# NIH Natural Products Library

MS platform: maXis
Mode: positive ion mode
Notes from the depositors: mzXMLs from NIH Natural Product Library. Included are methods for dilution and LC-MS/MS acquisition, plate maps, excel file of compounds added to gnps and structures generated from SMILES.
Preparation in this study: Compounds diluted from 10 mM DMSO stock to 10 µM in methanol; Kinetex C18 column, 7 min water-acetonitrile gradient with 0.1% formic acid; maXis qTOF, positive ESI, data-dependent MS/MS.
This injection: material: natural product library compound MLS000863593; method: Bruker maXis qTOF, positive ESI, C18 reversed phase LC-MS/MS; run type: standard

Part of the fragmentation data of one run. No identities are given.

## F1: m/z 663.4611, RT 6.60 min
181.0465;507  182.0897;558  222.9133;621  232.9246;621  243.9417;532  275.9719;532
283.2617;532  309.2079;659  311.2996;532  357.1714;494  357.8563;621  378.2598;558
379.2592;482  390.1425;507  481.2709;558  584.1657;520  609.6937;748  663.4680;9999

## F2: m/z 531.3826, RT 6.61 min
171.0103;3047  182.8883;2981  207.1124;2185  215.0234;2053  238.8825;3244  248.7870;2450
317.1988;2450  332.8096;1457  342.2654;2384  345.1657;3510  347.2581;2318  422.0098;2450
440.2920;1390  475.3337;2715  482.3675;2517  528.7856;1192  529.3835;2384  531.3835;9999

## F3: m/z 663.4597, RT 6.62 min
135.0029;543  262.7467;557  307.1244;557  309.9247;674  366.8506;543  385.1972;660
393.9100;586  395.1830;674  455.2640;513  474.8436;572  481.2651;513  581.1009;557
596.1617;572  610.2051;645  619.4435;630  628.4120;850  661.4709;557  663.4659;9999

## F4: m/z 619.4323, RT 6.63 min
149.8751;619  167.0255;635  199.1474;682  226.9551;730  254.9146;682  263.1695;571
265.1071;587  282.1862;698  302.6898;968  337.2944;698  342.9766;762  371.1747;539
437.2275;666  438.2314;571  472.2752;555  508.2337;603  573.4640;635  619.4397;9999

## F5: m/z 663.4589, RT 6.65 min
251.0526;1423  286.1049;1526  303.9204;1526  316.8269;1220  327.0976;1322  337.0971;1390
347.2212;1390  371.1672;1084  383.1298;1288  386.2058;1423  399.1934;1186  444.2854;1220
460.8230;1423  475.3209;1492  661.4250;1390  661.4609;2272  661.5121;1831  663.4617;9999

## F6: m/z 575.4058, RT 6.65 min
154.0930;691  176.1340;821  185.1672;1058  186.7767;929  187.1332;799  280.1371;950
284.9043;734  286.1386;713  355.2745;734  359.2019;821  371.1731;669  379.8061;1296
394.1946;691  414.8041;994  471.3242;842  537.3330;734  541.5396;669  575.4129;9999

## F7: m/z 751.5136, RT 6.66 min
107.9697;1065  133.0858;1065  158.9635;1450  226.9534;1479  291.7581;1272  359.0887;1153
375.1696;1420  384.8692;1301  421.1887;1153  453.1898;1332  472.9114;1183  480.7997;1036
493.1236;976  564.9644;976  685.0556;1272  733.0489;1243  748.7159;1095  751.5175;9999

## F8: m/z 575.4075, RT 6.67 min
135.0099;509  149.0186;377  151.0347;377  171.0988;359  216.1369;412  217.8991;456
333.2056;421  371.1479;395  393.2059;991  395.2147;377  409.8452;395  462.6962;474
500.4119;386  512.0819;359  521.7701;465  553.2882;561  558.5911;386  575.4142;9999

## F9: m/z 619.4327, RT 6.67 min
163.0776;2339  220.9475;2033  249.9122;1288  264.9516;1492  291.1498;1356  323.1678;1423
338.7545;1661  356.2543;1390  372.2070;1593  373.1252;1797  393.8587;1627  399.9691;1220
437.2654;1898  456.8665;1423  554.4780;1322  570.1943;1526  617.3401;1390  619.4401;9999

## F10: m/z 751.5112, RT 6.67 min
152.9708;1189  173.0282;1189  181.9448;1338  199.8362;1189  243.9383;1301  276.9449;1636
323.2286;1525  371.1633;1450  397.2432;1338  444.8519;1784  575.5058;1227  590.2090;1338
597.6302;1338  609.2910;1338  614.1984;1301  657.0608;1263  659.7931;1263  751.5168;9999

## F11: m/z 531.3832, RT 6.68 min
155.9639;8569  260.2042;8747  272.1367;8213  280.9238;5178  284.1656;8747  332.7988;6071
335.1412;6783  349.1780;6783  356.2505;8747  371.1709;5893  418.0045;5536  451.0399;5178
462.2767;7145  464.9852;5893  480.7822;7501  482.3911;9999  483.3955;9643  529.4176;9465

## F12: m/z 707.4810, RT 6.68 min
127.1671;6981  158.9635;7357  250.1829;7357  292.8401;7357  318.1461;8112  331.8845;9053
351.2307;6981  352.1750;7167  353.7867;8112  373.1752;9999  434.8714;7167  494.7602;7732
513.7632;7357  522.1112;7547  524.1141;6791  547.1071;7732  581.1057;8678  666.2761;7732

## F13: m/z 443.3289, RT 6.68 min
181.0921;2037  181.1778;3703  184.8585;7590  184.8937;8518  214.1692;6665  224.7954;6849
227.0240;4443  363.8528;9999  368.2090;5000  372.0572;6481  402.2292;3518  425.2627;7221
441.2950;5000

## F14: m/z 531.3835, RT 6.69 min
171.0598;458  188.9810;416  219.0729;448  235.1230;416  244.2372;384  272.2549;544
327.9944;448  338.1246;426  374.8149;522  403.8034;395  442.6548;469  457.2323;469
482.3873;458  488.4012;704  497.4377;437  502.1899;458  516.3604;565  531.3876;9999

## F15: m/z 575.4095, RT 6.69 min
136.0665;756  222.9757;689  238.9226;578  250.9138;889  332.9258;778  359.8849;1067
361.1924;1244  383.2504;800  404.1595;889  457.6708;666  515.3569;689  562.7570;644
564.0609;889  573.2762;756  573.3543;689  573.4163;666  573.4878;711  575.4114;9999

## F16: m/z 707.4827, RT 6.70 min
165.9238;1232  177.1153;1739  262.1083;1449  270.9756;1340  328.1674;1196  335.7682;1811
347.2063;1557  372.1762;1449  375.2697;1377  376.1686;1196  437.9565;1413  485.2175;1196
529.0466;1196  533.0369;1485  565.1203;1123  642.7625;1087  673.4465;1413  707.4870;9999

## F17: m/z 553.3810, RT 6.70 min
117.9604;8798  199.7968;8798  213.0115;7402  216.1310;7402  229.1070;9398  282.9055;8598
311.2892;6601  313.1897;7001  314.1894;6601  314.8424;8998  339.9717;7797  412.2259;6801
425.3365;7997  469.3299;7201  550.6274;7001  551.1273;9999  551.3711;7001  551.8237;7201

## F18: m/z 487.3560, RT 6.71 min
158.9660;6346  161.0279;9999  189.0795;6662  255.9740;7301  258.1567;5871  305.1498;6190
333.2311;6507  341.3898;7778  365.1258;7778  373.0292;7140  378.1865;6346  401.1722;6984
416.0293;7456  419.1832;5871  437.2322;5713  444.4742;7140  483.1506;7456  485.3378;5871

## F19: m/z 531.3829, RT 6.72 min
104.9999;580  201.8643;735  243.1622;600  243.9543;754  286.8629;657  289.1564;754
302.1465;832  302.9462;851  324.8337;677  342.2657;677  349.1755;1006  352.7356;561
483.3956;580  489.0130;716  514.8692;600  529.3262;696  529.3765;619  531.3854;9999

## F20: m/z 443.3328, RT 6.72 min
129.9905;2510  147.0740;1900  175.0342;1064  225.0312;1787  274.1071;1027  285.0589;837
290.1895;1483  296.7324;1216  301.3513;1634  311.1664;1634  311.2998;1103  328.8710;912
377.2349;646  389.3373;989  397.2750;760  422.1451;1521  436.3919;1673  443.3276;9999

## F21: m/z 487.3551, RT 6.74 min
101.9891;1230  129.9905;1261  221.1636;1200  243.8952;923  247.0854;1354  252.1765;1261
269.3107;1200  296.0094;1293  306.1556;1261  350.7088;1016  383.1609;769  384.1746;1108
392.0518;1323  395.9868;769  401.1762;738  419.2792;862  453.0924;892  487.3603;9999

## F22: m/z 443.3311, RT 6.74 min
106.0733;1564  107.9800;814  148.1235;1075  200.9125;1009  203.9510;1205  207.7948;1889
215.1403;1140  309.3364;977  341.1876;1205  355.2296;1271  362.8892;912  376.3232;977
384.2214;879  410.7766;1302  425.3285;1271  427.9719;1597  441.4164;1238  443.3351;9999

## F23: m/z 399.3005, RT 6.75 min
174.0587;7858  175.0158;9108  217.1095;4643  220.9446;5536  251.1062;9999  255.1531;5713
259.7838;7498  283.2639;3572  287.1327;6607  311.2998;3929  313.1990;7144  315.1499;5000
323.2000;7144  331.2213;7498  366.2105;7675  396.3037;1964  396.6722;4286

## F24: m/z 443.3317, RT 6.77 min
213.1307;2025  242.8893;1528  261.1266;868  266.9316;1653  285.7449;1694  311.2929;1528
357.1378;1653  363.2344;1528  381.4176;1694  385.1623;1488  395.4048;454  438.1275;1240
443.3357;9999

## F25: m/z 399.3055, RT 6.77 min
95.0850;5850  128.9329;9432  130.0087;6604  220.1053;3395  263.7964;2830  284.1088;7171
311.2893;3585  312.2755;8865  317.2598;6981  376.8524;9999  397.3331;6037

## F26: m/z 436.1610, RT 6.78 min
115.0517;6445  164.0475;6113  166.9999;5000  219.1319;3889  230.0963;9999  242.0927;5331
255.0960;4443  256.0945;5888  257.1077;7221  258.1142;6332  273.0994;4887  276.1143;4443
285.1060;4333  301.0957;5112  302.2123;4333  355.2709;5668  405.1406;3999  434.1995;5331

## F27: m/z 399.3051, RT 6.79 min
116.9747;763  150.9076;1079  184.8938;1395  200.0361;1027  218.1196;1500  250.1106;316
283.2774;921  287.1229;895  296.2595;842  311.2985;1316  311.3456;816  312.1644;684
321.3386;816  341.7762;842  380.3106;1236  381.0601;1158  397.3515;500  399.3056;9999

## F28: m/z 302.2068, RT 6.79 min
138.1571;3618  166.0240;6274  177.0757;3935  212.2367;9999  289.0482;3723

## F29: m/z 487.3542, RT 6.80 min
203.1304;7194  223.0472;6663  246.1041;7895  248.9285;4559  303.2373;7715  358.4178;8596
365.1449;8596  383.2779;5086  385.2130;5788  392.3633;9999  393.7404;9117  399.1935;4559
419.9072;4208  427.2476;6489  447.1555;5961  472.3058;7541  485.3275;5260  485.4020;5961

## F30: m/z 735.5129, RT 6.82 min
143.0825;5513  177.1073;4615  185.8801;4615  226.9588;5000  238.9103;4871  254.1843;4486
270.9855;5769  334.9080;5256  337.0970;5898  371.1628;5384  445.3515;5384  500.0647;4486
637.1586;4871  645.8240;5000  651.7452;4743  674.0923;4615  733.3558;4615  735.5234;9999

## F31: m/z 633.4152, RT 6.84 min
170.9557;7679  184.8883;7145  219.0641;8572  229.8608;5538  273.1819;6252  296.9793;5713
302.2329;9999  326.9284;7499  352.0406;6606  387.7758;6786  403.1759;6965  465.2986;6072
480.7517;8572  560.3848;5358  567.2610;4820  569.3107;5538  575.4008;8038  623.3483;5713

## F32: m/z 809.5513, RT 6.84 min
129.9859;8980  158.9622;7961  186.8855;9186  203.0452;9999  205.1380;7554  300.8850;8573
346.7874;6736  357.1414;8573  371.1825;9391  384.7638;8779  447.0796;7755  463.4157;7349
545.1304;7554  553.3726;9186  685.0712;8368  690.4944;7349  760.5858;7961  807.3653;7755

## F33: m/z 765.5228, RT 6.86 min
118.9722;2468  129.9883;2912  141.0921;2912  252.9864;2658  273.1886;2531  292.0472;2468
328.9217;2722  346.8135;2785  362.7642;3608  374.2798;2531  377.2389;2912  415.3761;2785
448.2083;2658  545.7024;3037  559.1560;2468  627.1060;2658  664.9158;2341  765.5342;9999

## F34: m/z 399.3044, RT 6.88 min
146.0044;765  154.0733;1357  169.1054;1062  196.9349;1185  219.1202;914  280.8312;815
310.3140;716  311.2859;790  312.1996;1062  324.7263;1086  329.1239;839  341.1621;1284
371.3055;765  382.3979;593  386.8556;1012  397.2276;1062  397.3427;1012  399.3096;9999

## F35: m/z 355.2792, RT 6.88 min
95.0831;1875  156.0834;2452  209.9749;1346  225.9115;240  256.1175;865  259.8513;1250
286.2179;240  355.2821;9999

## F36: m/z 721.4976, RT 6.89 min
128.9533;1142  140.0798;1485  154.0930;1343  155.0680;1257  174.9266;1485  177.1154;1229
283.0933;1515  309.0391;1285  371.1635;1315  375.3125;1400  495.2477;1343  506.8442;1257
589.2767;1114  629.3510;1171  632.3303;1114  636.3355;1428  685.8898;1628  721.5078;9999

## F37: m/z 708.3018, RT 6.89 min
143.0660;2228  165.0472;4729  165.0515;2553  212.1005;3967  238.0969;9999  239.0965;3750
252.9991;2500  349.1713;2065  355.2823;2228  375.3125;2228  402.1479;2119  403.1442;2174
428.3057;2500  493.2090;2336  495.2019;4294  532.1877;2065  705.4332;2119  708.3057;8695

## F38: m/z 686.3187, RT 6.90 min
98.0362;1982  165.0566;9999  166.0577;1756  204.9358;2342  212.1092;1937  228.1051;2207
284.2632;2027  296.8526;1577  311.1034;2568  327.9226;1937  329.2864;1532  355.2710;1577
360.1987;1802  383.8315;1621  472.9290;1847  508.7638;1756  596.0067;1982  630.4049;1847

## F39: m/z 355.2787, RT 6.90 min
97.0456;3132  108.1394;2424  133.0652;4443  134.0681;4443  142.9375;9999  153.0251;3332
153.9498;2424  225.1957;3940  227.1203;4646  234.1842;1413  241.1987;3635  277.0677;4646
296.2871;3435  333.2023;6567

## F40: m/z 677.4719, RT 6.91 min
107.9656;7291  197.9725;7291  198.1434;8750  226.9570;7918  263.9226;9999  294.8807;8961
374.7768;7291  385.1859;9167  399.2414;6670  481.2585;7707  498.1310;8750  517.5059;9583
545.4330;7086  547.0634;9583  557.4022;7918  571.9880;8750  665.4653;8334  673.8967;8961

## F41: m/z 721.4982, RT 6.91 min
133.9852;7413  158.9586;5519  160.9750;6379  178.1128;7759  204.1359;6725  211.0901;6725
270.9858;6206  296.8561;5173  383.1768;6552  449.1824;6552  467.8053;5173  519.2142;5173
533.7639;6379  546.8610;6033  573.4360;6893  601.6761;6206  657.5258;9999  719.5808;5519

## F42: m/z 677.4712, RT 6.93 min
135.0008;7541  317.2311;6141  337.9311;8070  339.2349;5787  339.9537;7366  344.8335;6316
420.7276;9824  434.0338;6666  450.8586;6491  459.0519;8420  473.9468;6491  481.2803;5962
521.2207;6666  536.5172;8245  547.2520;9474  598.8576;6316  626.1745;9999  675.9132;7366

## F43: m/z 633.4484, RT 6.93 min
158.9686;1067  204.9643;906  205.1382;1280  237.1480;1173  262.1505;853  271.1463;1387
279.1954;1360  337.3642;906  366.9920;880  385.1507;853  394.2937;987  399.1937;1333
405.8542;1013  438.2236;880  465.4020;1173  613.2529;1947  622.1915;1387  633.4570;9999

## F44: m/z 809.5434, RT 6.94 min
158.9701;8597  164.0807;6842  173.1174;9647  182.8912;6314  243.0848;7018  243.9452;7722
257.1027;7546  263.9453;5965  313.1711;9999  321.1675;6490  385.1859;6138  404.1719;6138
419.2184;6314  452.3432;8597  562.6491;9823  590.7386;6490  594.0309;7194  800.7783;6666

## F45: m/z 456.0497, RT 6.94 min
105.0346;1826  109.0686;1701  137.0575;1245  159.1293;1743  165.0549;9999  167.0643;1577
167.9014;2075  177.0548;2033  205.1724;1411  212.1528;1494  274.8096;1286  309.0251;2199
309.8935;1535  387.3373;1245  399.3528;1494  437.2783;2241  437.3116;1286  439.2658;1369

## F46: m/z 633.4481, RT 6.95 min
128.9533;579  158.9762;652  171.1042;468  191.1076;480  226.9493;480  269.1965;468
271.1529;628  291.8841;542  294.9046;628  324.2280;517  334.2094;505  335.1634;591
371.1521;801  527.4324;468  528.8596;480  607.3869;468  610.4663;628  633.4561;9999

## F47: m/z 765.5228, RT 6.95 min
132.9940;8180  151.9707;9274  173.0571;6183  226.9463;8002  245.1465;8364  287.1194;7092
330.9029;8727  343.1391;6545  353.1284;7092  414.8490;9999  471.0826;9636  497.9178;8002
498.7708;6364  537.4026;8180  612.8931;5817  739.1242;6364  763.5038;7817  763.5863;6364

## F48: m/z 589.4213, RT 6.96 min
129.9860;9999  158.9762;5456  184.8939;5456  213.1134;8547  214.9653;6911  227.1412;8908
247.1200;6182  284.2565;6727  311.3070;8363  342.2585;8547  376.8448;6727  389.2001;7456
394.2186;6911  491.8519;6001  567.4037;5637  572.1689;7456  585.5335;6550  587.3988;6182

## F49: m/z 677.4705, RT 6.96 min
148.1139;4736  190.9755;4946  198.8725;4946  226.9523;5580  233.9162;4316  241.9442;4631
269.8631;3684  298.0747;3369  300.9508;3369  336.7028;3369  367.2284;3264  371.1636;3579
371.8234;3474  378.2913;3579  558.4269;4316  583.4115;3579  675.4786;3156  677.4752;9999

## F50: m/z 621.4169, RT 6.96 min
129.9883;3310  227.9579;2634  269.8631;2500  338.9086;2702  359.2399;2095  369.7921;2364
393.0734;2568  405.1048;2500  432.8321;2837  553.3776;2162  567.3421;2162  603.9141;2973
616.4805;2162  618.1272;2095  618.6320;2297  619.3871;2297  619.4553;2634  621.4132;9999

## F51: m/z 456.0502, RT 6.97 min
125.0996;5219  165.0547;9999  206.9380;6811  210.1543;6376  269.8043;4638  366.3822;6811
371.1674;5073  373.1371;5361  400.1606;3913  413.2614;5942  425.0784;5219  453.3554;6376

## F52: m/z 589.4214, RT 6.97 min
121.0239;911  179.1557;1036  184.8859;804  199.0242;857  281.2947;804  287.8755;732
316.1475;1036  335.1599;750  343.1135;1000  387.2592;928  393.2005;947  393.2355;947
396.8472;732  416.9803;839  527.2865;839  586.9555;750  587.7803;875  589.4284;9999

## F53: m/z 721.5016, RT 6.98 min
184.0776;1037  226.9568;1304  337.1049;1011  339.2460;1091  341.8060;1037  369.8268;1223
372.1692;958  381.3053;984  385.1783;1755  387.1730;1144  403.7242;1091  434.8140;1117
479.8408;1091  505.9756;1011  511.2138;1170  571.0272;1250  719.5972;1197  721.5108;9999

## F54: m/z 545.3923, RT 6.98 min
216.8899;717  230.0272;801  242.8492;801  311.3002;1055  325.7927;717  327.8112;738
330.2589;781  343.1725;654  347.1721;801  349.1752;612  416.0988;548  449.0772;633
461.9865;886  486.5081;696  497.1944;928  543.0235;654  543.1255;907  545.4004;9999

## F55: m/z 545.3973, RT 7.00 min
121.1005;690  141.9968;1061  180.0840;589  217.8847;640  265.9637;589  270.8941;539
290.2916;707  310.1634;657  342.2476;606  345.3031;572  378.7870;539  379.3606;943
384.2725;623  519.2915;606  529.2168;623  542.8425;539  543.4362;555  545.4034;9999

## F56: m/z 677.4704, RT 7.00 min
124.1198;555  179.1237;870  185.8786;704  186.8803;815  203.0001;593  242.9205;963
331.2579;981  340.3687;704  358.9270;704  382.2930;648  390.8551;611  402.7009;666
413.2737;759  437.4158;593  460.0291;981  674.3981;555  675.3599;593  677.4786;9999

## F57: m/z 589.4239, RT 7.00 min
156.9525;1130  186.8885;1229  192.7842;1528  205.0612;1130  226.9644;1229  237.9211;1295
242.8491;1063  256.1622;1462  281.2946;1495  285.0659;1960  347.7781;1262  349.0264;1462
362.7645;1163  371.1906;1661  394.2543;1395  403.8920;1462  519.0693;1495  589.4235;9999

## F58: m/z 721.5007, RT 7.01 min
149.9557;7815  170.1060;5454  205.0955;7272  211.0960;9999  226.9427;7272  265.9734;5816
269.9842;8000  291.1909;8181  307.1562;8000  346.7952;5997  360.0553;7091  380.8351;8000
460.7978;5816  499.3312;5454  540.7716;6906  576.4858;6544  641.1799;5454  688.4832;5454

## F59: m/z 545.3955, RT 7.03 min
135.0771;6726  186.1273;7089  194.0075;5998  224.8791;5816  252.8820;6360  255.2359;6908
261.1010;9999  265.1365;6179  268.2210;6908  278.8297;4909  353.2294;7089  355.2073;6179
394.2067;7452  396.2682;5998  423.1560;5816  463.1933;7815  481.2672;6726  499.3266;6360

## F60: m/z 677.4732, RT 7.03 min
216.9161;1413  226.9373;2174  267.1789;1485  297.1339;1196  308.8887;1340  310.3421;1340
345.1884;1377  347.2549;1449  379.1124;1377  414.7801;1305  417.1589;1522  423.2256;1485
495.7882;1666  516.5916;1594  617.3604;1413  666.9704;1377  675.4268;1666  677.4763;9999

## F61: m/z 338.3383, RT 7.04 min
100.0786;4877  149.1305;3659  150.0849;2763  153.0793;3415  185.8938;2927  194.0852;3659
195.0902;4228  196.0923;2846  224.1287;9999  225.1332;4228  240.2661;2927  247.1169;1463
256.1111;3252  271.1332;2763  278.3347;3171  281.3112;1708  288.9840;3901  336.2574;2846

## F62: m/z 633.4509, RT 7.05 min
107.9657;768  135.0009;1555  158.9688;889  166.9641;950  224.8734;808  295.0928;1172
301.1306;848  310.3143;828  311.3178;848  364.8602;768  384.0581;848  385.1588;929
428.2196;848  588.8569;909  613.4800;848  629.9158;970  631.4404;1091  633.4548;9999

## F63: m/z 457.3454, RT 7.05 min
167.0644;932  184.8874;795  186.7824;159  199.0860;773  205.0442;954  242.0961;295
261.1301;704  271.2088;704  305.0670;545  311.9221;795  329.1639;1114  333.2134;977
371.1332;750  415.1535;818  419.3654;273  431.4836;841  431.8392;182  457.3504;9999

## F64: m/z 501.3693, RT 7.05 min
102.0093;1608  121.0656;2322  128.9557;1964  165.0843;1786  184.8859;1741  204.1503;1517
256.2356;1786  262.8665;1071  277.1342;2187  295.8113;893  303.2966;804  349.1678;1071
399.7191;982  417.1348;1517  420.0749;1161  461.1912;1473  499.3550;1473  501.3741;9999

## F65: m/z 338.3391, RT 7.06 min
107.1194;673  109.0687;1316  109.1003;701  134.0959;601  137.1249;601  150.0935;2231
151.0921;673  152.1106;1703  178.1262;844  194.0855;1330  195.0893;2890  206.8952;687
209.1037;958  221.9935;629  224.1287;9999  225.1324;1688  277.2170;701  336.2558;4892

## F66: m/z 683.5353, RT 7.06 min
130.9683;5668  163.1872;3608  184.8913;5258  272.9323;4226  323.1862;4536  347.2222;4331
353.2684;9999  354.2741;5668  359.8780;4021  413.2254;4226  504.8169;3918  610.3439;4433
622.3608;5053  680.4186;7836  680.5164;4123  681.4201;5771  681.6020;4331  681.8826;4123

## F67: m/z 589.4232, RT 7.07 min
137.0109;604  184.8831;545  206.1086;663  226.1016;574  255.8151;604  267.7910;604
320.8610;604  371.1612;648  418.1068;810  429.2043;648  456.5480;677  459.1757;545
459.3165;619  499.3624;574  525.2774;560  556.3596;677  587.7078;574  589.4312;9999

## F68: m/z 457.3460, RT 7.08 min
114.0910;2481  165.0484;876  187.9675;2335  190.8244;1606  270.8417;1752  303.1786;2700
305.1573;2553  307.2853;1678  318.9280;2043  321.1641;2043  341.1512;2700  393.2156;2993
435.2207;3066  437.2451;2920  455.2646;2335  457.3491;9999

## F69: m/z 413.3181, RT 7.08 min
132.9619;2196  217.1097;2103  277.0943;1401  302.2506;1728  336.7943;2103  338.7989;2383
372.1775;2149  376.3236;1776  384.1984;2009  413.3208;9999

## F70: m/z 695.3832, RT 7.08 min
123.0445;3239  136.9131;4536  158.9660;3518  195.0681;3796  203.0682;3982  210.9110;4628
230.9487;3518  311.2914;3982  316.2217;4907  388.9333;4167  396.2645;4074  397.7437;3425
404.7525;3796  433.1636;4074  561.2527;3518  610.8059;4074  691.4495;5185  692.4688;9999

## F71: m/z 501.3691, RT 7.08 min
158.9612;1409  184.8936;1409  195.9948;845  208.1337;1584  255.1375;1373  327.0583;1162
332.8900;1478  415.2912;1232  457.3734;951  493.4999;1127  501.3741;9999

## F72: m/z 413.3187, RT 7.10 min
265.9717;1020  273.1854;5507  298.8759;9178  350.1315;7142  352.3659;8365  365.2364;5507
368.3583;9999  371.1598;6121  375.7870;4081  391.3431;7548  396.4109;6528

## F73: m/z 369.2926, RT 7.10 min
105.0734;9754  228.0901;7803  234.8273;9999  286.1354;1219  292.1324;8538  324.3320;5852

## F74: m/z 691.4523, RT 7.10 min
184.8858;3772  197.0746;3947  197.9781;2807  200.8703;4912  268.8407;4472  332.8209;3156
365.0767;3071  376.3273;4384  385.1859;3596  415.8916;2983  467.7364;2632  482.0491;2807
526.2904;4560  582.3784;3332  688.3315;2807  688.4620;3508  689.5343;3244  691.4567;9999
